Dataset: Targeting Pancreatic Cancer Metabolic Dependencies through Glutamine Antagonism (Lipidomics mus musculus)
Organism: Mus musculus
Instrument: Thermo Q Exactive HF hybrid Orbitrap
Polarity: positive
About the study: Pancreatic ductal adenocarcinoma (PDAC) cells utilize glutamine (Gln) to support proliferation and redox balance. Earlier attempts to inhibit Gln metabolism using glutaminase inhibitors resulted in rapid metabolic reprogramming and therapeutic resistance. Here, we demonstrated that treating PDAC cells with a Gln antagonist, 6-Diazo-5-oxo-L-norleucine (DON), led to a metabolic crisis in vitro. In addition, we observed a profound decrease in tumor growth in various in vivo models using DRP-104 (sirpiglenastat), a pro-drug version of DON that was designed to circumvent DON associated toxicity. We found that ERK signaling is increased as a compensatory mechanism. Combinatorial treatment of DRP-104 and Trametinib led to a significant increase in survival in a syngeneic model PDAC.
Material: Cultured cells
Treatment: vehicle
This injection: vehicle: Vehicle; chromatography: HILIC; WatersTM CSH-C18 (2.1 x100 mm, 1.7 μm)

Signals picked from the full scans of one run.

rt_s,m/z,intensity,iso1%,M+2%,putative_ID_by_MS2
675,812.5443,3.8e5,49,14,
679,806.5697,4.3e5,49,13,
683,756.5540,3.3e5,46,14,
683,810.5348,2.6e5,40,-,
684,703.5753,1.4e7,45,11,
684,725.5567,4.2e6,42,9,
684,537.8789,5.0e5,15,-,
684,1428.1237,3.1e5,89,43,
684,741.5307,2.9e5,46,-,
694,706.5384,5.2e6,43,10,PC 30:0; C38H76NO8P [M+H]+
694,728.5201,1.6e6,42,10,
694,764.5912,4.1e5,44,10,
694,813.4977,2.6e5,42,12,
696,832.5851,4.1e5,52,16,
701,782.5695,2.6e5,51,15,
705,738.6467,5.3e5,43,10,
711,690.5433,4.9e5,41,11,
711,678.5432,2.5e5,38,11,
714,766.5738,5.1e5,47,12,
716,450.2330,4.2e6,22,3,
716,433.2064,8.9e5,25,4,
716,491.2594,6.5e5,24,-,
716,455.1882,4.5e5,22,-,
718,732.5537,2.0e7,46,12,
718,754.5349,3.1e6,42,11,
718,839.5128,4.6e5,44,13,
718,790.6062,3.5e5,47,12,
718,770.5088,2.5e5,44,8,
722,537.8786,6.2e5,16,-,
724,716.5589,3.9e5,44,13,
727,792.5898,3.4e5,46,15,
730,782.5692,1.6e6,49,13,
730,906.6062,2.4e5,55,18,
730,804.5508,2.3e5,45,15,
736,722.5120,2.5e5,47,12,
737,704.5589,4.8e5,47,10,
738,766.5946,3.5e5,45,9,
740,758.5694,1.7e7,47,13,PC 34:2; C42H80NO8P [M+H]+
740,780.5507,2.7e6,48,11,
740,816.6221,3.9e5,46,12,
